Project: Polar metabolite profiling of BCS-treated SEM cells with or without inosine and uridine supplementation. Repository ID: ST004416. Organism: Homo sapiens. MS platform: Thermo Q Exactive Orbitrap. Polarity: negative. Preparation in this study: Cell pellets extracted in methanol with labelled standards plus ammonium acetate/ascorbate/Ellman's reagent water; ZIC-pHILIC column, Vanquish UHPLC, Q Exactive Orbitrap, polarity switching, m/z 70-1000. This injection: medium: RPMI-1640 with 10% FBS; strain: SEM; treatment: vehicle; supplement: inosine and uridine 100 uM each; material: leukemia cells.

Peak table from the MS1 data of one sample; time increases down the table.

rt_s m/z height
348 722.162 2.4e5
349 245.015 3.6e5
349 118.016 2.6e5
349 292.965 2.0e5
350 363.997 6.2e5
350 156.002 1.9e5
350 277.009 1.7e5
351 428.932 6.2e5
353 408.047 1.4e6
353 170.996 1.4e6
353 492.932 1.4e6
353 213.992 1.3e6
353 427.055 1.3e6
353 184.962 1.3e6
353 71.014 1.2e6
353 171.989 9.2e5
353 106.997 9.0e5
353 364.052 8.9e5
353 172.024 8.5e5
353 390.049 7.9e5
353 277.975 7.8e5
353 245.982 7.7e5
353 407.028 7.7e5
353 215.995 7.4e5
353 94.996 7.3e5
353 216.979 7.2e5
353 393.037 7.2e5
353 203.996 6.8e5
353 288.041 6.7e5
353 201.003 6.4e5
353 395.182 5.6e5
353 408.059 5.3e5
353 137.106 5.0e5
353 88.107 4.6e5
353 261.974 4.4e5
353 305.970 4.0e5
353 108.004 4.0e5
353 154.995 3.3e5
353 121.001 3.0e5
353 139.987 3.0e5
353 189.005 2.9e5
353 708.148 2.8e5
353 256.237 2.5e5
353 146.019 2.3e5
354 394.908 4.6e5
354 320.063 2.2e5
354 112.006 2.1e5
355 201.026 2.8e5
355 815.923 2.8e5
355 82.954 2.4e5
356 75.009 7.9e5
356 394.915 7.1e5
356 834.904 6.6e5
356 87.997 5.7e5
356 219.015 3.5e5
356 200.998 2.8e5
357 355.052 3.7e5
357 395.045 2.6e5
358 221.067 1.1e5
359 87.009 8.6e5
359 287.041 8.1e5
359 247.027 6.5e5
359 122.087 5.8e5
359 142.016 4.7e5
359 133.016 4.4e5
359 490.953 3.9e5
359 187.026 3.7e5
359 228.979 3.0e5
359 150.003 2.3e5
359 347.043 1.8e5
361 119.036 1.1e6
361 236.005 1.1e6
361 187.099 1.1e6
361 172.027 9.2e5
361 333.047 8.8e5
361 231.051 8.2e5
361 116.073 7.9e5
361 523.074 7.3e5
361 291.036 7.3e5
361 274.025 6.6e5
361 447.059 6.2e5
361 382.966 6.0e5
361 207.052 5.7e5
361 362.042 5.2e5
361 407.064 5.2e5
361 158.015 4.5e5
361 319.048 4.3e5
361 520.963 3.8e5
361 203.038 3.6e5
361 293.032 3.4e5
361 307.003 3.1e5
361 446.062 3.1e5
361 475.054 3.1e5
361 140.988 3.1e5
361 381.049 3.0e5
361 394.884 2.8e5
361 203.057 2.6e5
361 393.049 1.8e5
361 291.053 1.7e5
361 226.008 1.6e5
361 351.961 1.6e5
361 137.026 1.5e5
362 373.022 9.2e5
362 189.041 6.4e5
362 288.975 4.1e5
362 161.010 3.7e5
362 335.062 3.1e5
362 245.030 2.9e5
362 151.027 2.8e5
362 518.963 2.4e5
362 116.037 2.2e5
362 165.998 2.1e5
362 399.960 1.8e5
362 131.036 1.5e5
363 315.036 3.2e5
363 321.001 3.2e5
363 203.021 3.1e5
363 121.031 2.6e5
363 433.079 2.3e5
363 352.981 1.7e5
363 522.077 1.6e5
363 319.067 1.4e5
363 124.005 1.2e5
364 152.997 7.5e5
364 101.061 2.1e5
364 784.154 1.7e5
364 76.012 1.4e5
365 274.000 8.4e5
365 120.071 3.9e5
365 137.037 3.4e5
365 258.000 3.0e5
365 108.004 2.5e5
365 249.062 2.3e5
365 433.044 1.9e5
365 193.036 1.9e5
365 424.063 1.3e5
365 123.988 1.0e5
366 587.995 1.2e6
366 87.009 8.6e5
366 257.996 7.5e5
366 257.993 4.9e5
366 124.995 4.7e5
366 230.011 2.6e5
366 699.011 2.5e5
366 94.996 2.1e5
366 275.997 1.3e5
366 126.987 1.3e5
368 422.062 3.0e5
368 139.987 2.3e5
368 114.021 2.0e5
368 340.204 2.0e5
368 493.064 1.9e5
368 87.045 1.6e5
368 198.987 1.6e5
369 423.058 1.2e6
369 503.048 6.1e5
369 169.015 3.5e5
369 166.016 2.5e5
369 257.872 2.3e5
369 227.202 2.0e5
369 214.986 2.0e5
369 189.022 1.3e5
369 212.974 9.8e4
370 588.989 4.8e5
370 110.026 3.1e5
370 144.032 2.1e5
370 152.982 1.7e5
370 242.029 1.3e5
370 257.867 1.2e5
370 129.094 1.2e5
370 116.984 1.1e5
370 171.140 1.1e5
371 265.056 1.4e6
371 305.051 7.0e5
371 465.070 4.1e5
371 242.177 3.9e5
371 333.019 2.6e5
371 535.111 1.3e5
372 88.004 6.6e5
372 393.037 6.5e5
372 293.051 3.8e5
372 191.029 2.4e5
372 289.029 2.0e5
372 143.036 1.9e5
372 261.076 1.9e5
372 129.026 1.7e5
372 95.014 1.5e5
372 137.106 1.3e5
372 391.006 1.3e5
372 241.036 1.3e5
372 244.055 1.1e5
372 112.042 8.6e4
373 406.992 5.0e5
373 293.176 4.4e5
373 453.089 3.1e5
373 322.003 1.7e5
374 153.021 4.7e5
374 181.071 1.8e5
374 186.088 1.6e5
374 495.063 1.6e5
